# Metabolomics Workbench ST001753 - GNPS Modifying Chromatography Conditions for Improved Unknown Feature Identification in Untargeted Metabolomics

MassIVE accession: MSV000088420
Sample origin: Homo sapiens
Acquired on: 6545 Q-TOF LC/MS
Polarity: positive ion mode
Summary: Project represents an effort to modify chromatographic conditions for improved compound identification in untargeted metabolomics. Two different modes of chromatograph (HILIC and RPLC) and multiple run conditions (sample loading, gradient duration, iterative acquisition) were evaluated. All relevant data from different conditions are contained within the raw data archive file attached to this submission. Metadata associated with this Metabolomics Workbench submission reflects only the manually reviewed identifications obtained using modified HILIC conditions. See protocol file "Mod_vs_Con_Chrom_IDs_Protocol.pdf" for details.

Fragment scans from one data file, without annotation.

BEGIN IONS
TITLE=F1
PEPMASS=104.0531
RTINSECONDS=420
51.0238 39
60.0815 14
62.9827 9
71.9529 4
77.0386 100
78.0441 32
104.0529 27
END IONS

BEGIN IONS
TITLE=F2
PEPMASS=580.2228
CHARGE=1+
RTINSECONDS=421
131.0717 1
137.0603 7
158.0789 1
205.0941 7
223.1065 2
229.1201 2
245.0716 1
258.0310 2
262.1382 1
302.0263 1
359.1359 3
360.1336 2
375.1371 1
377.1349 6
388.1181 3
398.1151 2
407.7652 3
430.1645 3
434.1612 17
435.1605 3
441.0848 2
442.1519 2
463.1089 1
488.0585 1
488.2047 2
545.1758 1
546.2153 1
563.2195 1
580.2180 100
END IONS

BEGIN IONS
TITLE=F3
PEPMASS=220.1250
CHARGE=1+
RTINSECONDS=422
43.0185 27
44.0501 10
59.0482 15
69.0676 23
71.0720 24
72.0437 31
85.0662 18
90.0542 59
95.0473 21
98.0221 16
100.0384 29
104.0490 11
118.0642 16
124.0738 23
130.0640 13
130.0878 8
132.0448 9
132.0789 6
133.0880 100
142.0848 8
146.0582 34
150.0512 8
171.9872 5
173.0658 5
174.0730 18
177.0459 10
177.0744 32
178.0886 12
184.0643 6
199.9788 14
203.0518 5
END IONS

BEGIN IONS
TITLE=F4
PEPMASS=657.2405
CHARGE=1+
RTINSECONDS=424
146.0600 8
188.0698 41
202.0438 6
205.0970 100
300.0146 10
324.0901 5
408.9349 10
430.0311 4
433.1434 5
436.1230 6
453.1028 6
453.1497 50
454.0548 5
454.1367 17
491.9618 8
END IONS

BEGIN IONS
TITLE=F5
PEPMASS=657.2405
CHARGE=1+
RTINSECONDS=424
130.0636 33
142.0636 6
146.0592 9
188.0694 100
205.0964 85
206.0985 14
405.1416 5
419.0980 15
435.0853 7
436.1154 5
453.1430 54
454.0881 12
454.1373 15
454.1587 7
463.1069 7
END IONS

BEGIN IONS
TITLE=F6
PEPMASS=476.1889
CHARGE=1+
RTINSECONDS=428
205.0932 4
206.0937 10
216.1117 94
217.1157 27
241.9756 6
243.0452 8
244.0450 8
245.0548 4
249.0602 10
272.0748 4
272.1274 5
287.1028 6
301.0799 6
312.1128 5
325.1136 8
329.1365 5
363.1644 100
364.1675 6
386.1566 8
412.9483 7
432.2003 5
458.9471 6
459.1591 4
476.1898 19
END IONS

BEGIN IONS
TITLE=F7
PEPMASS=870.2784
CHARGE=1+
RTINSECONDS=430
205.0921 9
215.0227 7
331.0306 6
333.0402 17
372.0986 18
418.1047 20
453.1415 5
462.0969 90
463.1061 59
464.1042 9
542.1364 12
584.1337 8
592.1534 7
601.5078 13
643.7418 5
666.1866 100
667.8854 5
END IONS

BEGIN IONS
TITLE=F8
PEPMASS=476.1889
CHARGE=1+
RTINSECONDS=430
85.0836 5
96.0051 8
123.1141 7
188.0667 10
212.0988 7
216.1107 100
243.0389 5
250.0640 5
287.1080 7
301.0815 7
329.1337 6
363.1659 80
364.1705 11
374.1342 9
378.9532 6
476.1863 16
END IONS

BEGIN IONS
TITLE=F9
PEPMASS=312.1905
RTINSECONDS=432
70.0651 46
72.0820 23
84.0436 11
110.0686 14
114.0659 5
116.0721 16
120.0820 4
127.1298 14
130.0822 7
152.1420 7
169.1326 31
175.1119 5
177.0827 4
182.0467 14
196.0639 12
197.1266 27
213.1235 100
214.1216 7
215.0842 9
285.0953 5
END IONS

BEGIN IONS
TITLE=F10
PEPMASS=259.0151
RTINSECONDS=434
70.0639 7
71.9515 17
72.0436 8
84.9372 5
86.0944 5
97.9679 9
102.0922 7
104.1061 5
105.1086 11
127.0210 5
131.0735 5
132.0820 22
138.8849 9
141.0508 11
141.1375 5
145.0420 6
155.1603 6
159.0919 40
159.9825 8
166.0632 8
171.9831 21
173.9971 8
185.0716 7
185.9981 18
188.0144 100
198.0028 7
213.0125 20
214.0148 9
215.0245 7
231.0184 4
244.0923 5
END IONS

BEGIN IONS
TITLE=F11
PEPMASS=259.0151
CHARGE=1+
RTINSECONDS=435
55.9334 5
83.9528 5
97.9664 7
102.0441 9
103.0950 6
111.9818 5
129.0104 5
129.1011 5
130.0636 14
132.0804 19
159.0889 8
170.1515 6
171.9834 10
173.9976 10
185.8584 7
185.9794 7
185.9986 10
188.0148 100
213.0078 11
226.8700 6
231.1664 6
END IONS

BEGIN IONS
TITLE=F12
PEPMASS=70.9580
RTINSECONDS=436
41.0381 25
42.0337 100
43.0178 28
43.0550 26
55.9343 56
56.0493 45
END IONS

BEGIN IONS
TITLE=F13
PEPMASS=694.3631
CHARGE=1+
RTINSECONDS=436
70.0650 2
101.0692 1
110.0677 1
130.0520 1
150.0648 2
205.0895 2
211.1363 1
212.1140 1
251.0687 1
257.1561 1
309.1696 1
337.0671 1
351.1883 6
368.2246 1
467.0920 1
473.1251 1
475.6820 2
483.2531 1
489.0839 2
490.1895 2
491.0677 4
491.1051 3
500.2726 1
506.0553 1
507.1720 1
569.1347 2
579.3455 1
579.6700 1
587.3014 1
652.2919 2
655.2744 1
677.3124 2
679.8152 2
694.3600 100
END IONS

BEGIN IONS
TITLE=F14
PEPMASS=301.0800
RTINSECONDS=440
56.9643 6
58.0657 4
70.9594 4
95.0855 5
114.9836 100
124.9683 7
127.0236 20
130.0644 12
131.0680 12
139.0580 6
140.9994 34
145.0973 5
156.0104 20
169.0315 8
194.8831 5
197.0368 8
199.0537 15
221.9890 5
243.0413 33
273.1432 5
END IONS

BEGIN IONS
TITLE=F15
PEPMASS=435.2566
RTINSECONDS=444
86.0965 100
185.1620 6
188.0714 14
231.1691 50
END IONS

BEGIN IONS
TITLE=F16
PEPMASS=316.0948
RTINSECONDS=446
61.0584 8
70.0635 8
86.0942 19
100.0216 100
102.0541 39
107.0730 20
115.1214 12
123.0759 8
127.1247 10
128.0097 9
129.0027 12
130.0643 37
131.0665 19
132.0794 8
143.1143 18
144.0093 12
146.0617 12
168.0266 13
171.0035 12
173.0538 15
181.1649 13
184.0549 13
188.0346 20
199.0332 12
200.1103 22
203.0474 54
213.0671 83
231.0686 25
256.2541 13
260.0989 9
264.0771 12
271.1162 19
273.1197 8
281.1053 19
282.0688 15
287.1357 7
END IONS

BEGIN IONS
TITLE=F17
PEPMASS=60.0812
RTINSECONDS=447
42.0339 10
43.0197 9
44.0137 15
44.0503 100
45.0579 9
60.0819 25
END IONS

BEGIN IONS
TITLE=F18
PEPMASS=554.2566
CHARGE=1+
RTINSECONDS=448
70.0642 14
100.1130 25
129.0976 20
188.0677 27
205.0894 12
216.0148 38
226.1205 12
227.0770 20
243.0514 13
250.1100 25
284.1172 14
304.1036 18
328.0698 26
348.0165 9
349.0536 9
350.0900 15
376.2455 31
380.1230 9
381.1133 18
398.1412 100
422.1985 32
423.0295 11
425.0999 11
438.9606 27
455.1817 9
470.1187 15
477.1863 17
478.1743 12
490.8994 25
493.2233 10
495.1921 19
508.1820 14
511.7567 15
536.2369 9
537.2222 57
538.2113 20
END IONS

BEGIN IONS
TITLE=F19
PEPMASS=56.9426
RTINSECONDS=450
41.0267 32
41.0401 16
42.0339 100
56.9425 78
END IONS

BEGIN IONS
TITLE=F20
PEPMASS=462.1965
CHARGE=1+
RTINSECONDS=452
86.0942 7
116.0686 3
117.0577 3
130.0628 4
175.0290 3
188.0162 6
215.0250 11
227.0686 3
232.1719 6
240.0587 3
242.0205 3
249.0533 5
258.1456 3
259.0138 19
259.0934 3
262.1652 3
268.0728 3
269.0643 2
286.0587 3
287.0998 5
290.1061 3
319.1342 5
330.9864 4
338.0450 3
341.0689 3
356.0792 2
363.1782 3
365.1426 4
385.0823 4
388.0729 4
401.0572 3
401.0894 2
418.0789 2
444.1773 4
446.0773 12
462.1944 100
END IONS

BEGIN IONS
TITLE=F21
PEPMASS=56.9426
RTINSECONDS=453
42.0349 100
56.9408 93
END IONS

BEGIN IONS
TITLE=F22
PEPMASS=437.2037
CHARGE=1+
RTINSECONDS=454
56.9645 5
63.9555 6
87.1029 6
110.0713 5
115.0062 44
115.0855 6
139.0589 7
157.0073 7
159.0889 11
162.0530 6
167.0887 5
173.0474 100
188.0685 13
227.0738 8
231.1682 7
233.0785 11
233.9883 7
238.0990 4
253.1524 5
258.0205 8
265.0931 5
290.1449 9
303.1071 75
305.1656 7
307.0646 5
307.1413 19
315.1194 6
321.0623 17
324.0320 5
352.1813 11
376.0565 6
379.1095 6
393.0580 4
END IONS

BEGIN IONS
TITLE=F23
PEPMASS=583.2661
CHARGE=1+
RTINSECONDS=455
110.0390 17
132.0801 10
175.0336 8
185.0992 36
203.0907 12
205.0969 25
216.0917 11
227.0787 21
249.7215 8
258.0234 15
326.1698 8
338.9536 18
340.0446 26
349.0143 8
354.1300 18
354.1566 19
378.9656 12
379.0565 10
393.0052 15
403.2109 11
406.1093 26
407.0212 14
418.1124 12
438.2562 18
449.0192 9
453.0985 13
453.1264 16
455.0147 14
456.0025 17
492.2323 9
502.2465 15
519.2594 56
520.2583 45
537.1353 13
565.2100 9
583.2626 100
END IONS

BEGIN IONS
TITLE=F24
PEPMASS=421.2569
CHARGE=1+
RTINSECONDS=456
60.0562 16
70.0667 24
72.0791 22
74.0232 30
86.0946 22
98.0414 21
112.0833 19
120.0796 32
129.1029 15
130.0849 16
157.1087 35
175.0347 44
175.1178 37
184.9855 16
188.0684 23
199.1078 20
205.0943 29
217.1356 25
223.0214 16
239.9680 15
241.0074 15
289.0895 22
292.9630 15
305.1579 45
314.9291 16
341.0836 34
346.9168 99
347.0011 16
347.2257 15
347.9209 14
367.7989 14
369.7986 17
385.0922 100
403.0998 16
404.2316 20
421.2542 77
END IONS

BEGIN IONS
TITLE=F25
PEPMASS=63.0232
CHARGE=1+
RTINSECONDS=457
61.0090 10
61.2319 4
61.2736 2
63.0236 100
END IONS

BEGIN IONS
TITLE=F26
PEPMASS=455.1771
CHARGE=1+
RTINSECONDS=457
157.0826 17
188.0717 5
195.0279 4
233.0803 16
275.1328 100
276.1353 6
321.0602 23
325.0916 36
END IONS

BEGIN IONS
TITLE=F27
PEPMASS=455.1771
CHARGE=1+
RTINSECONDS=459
157.0832 13
195.0273 5
233.0816 14
275.1326 100
276.1369 6
321.0612 22
325.0930 36
END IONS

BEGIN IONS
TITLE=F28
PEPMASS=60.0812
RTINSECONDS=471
42.0350 17
43.0176 12
43.0292 9
44.0270 11
44.0501 100
45.0211 5
45.0578 42
60.0817 45
END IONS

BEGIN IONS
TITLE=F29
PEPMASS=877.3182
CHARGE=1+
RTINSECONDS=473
229.9542 1
349.1287 4
424.1620 2
473.2209 2
476.1342 3
557.1901 2
574.1256 3
586.0614 2
586.2190 15
587.2105 2
595.5110 1
673.0354 2
715.9958 2
731.2499 1
747.0789 5
788.0344 1
833.8574 1
877.3119 100
END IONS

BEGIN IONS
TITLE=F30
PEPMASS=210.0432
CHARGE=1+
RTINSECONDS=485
40.9704 5
45.0340 10
45.0523 7
54.9861 30
55.9343 6
56.9647 32
66.9843 16
72.9377 4
79.9825 12
81.0004 13
82.9805 11
95.0162 32
96.0125 5
96.9965 100
97.0291 5
97.9690 7
108.9953 26
121.0658 12
123.0118 69
125.0263 19
138.0239 7
150.0902 16
164.0611 6
164.0822 4
165.0711 5
166.0161 4
END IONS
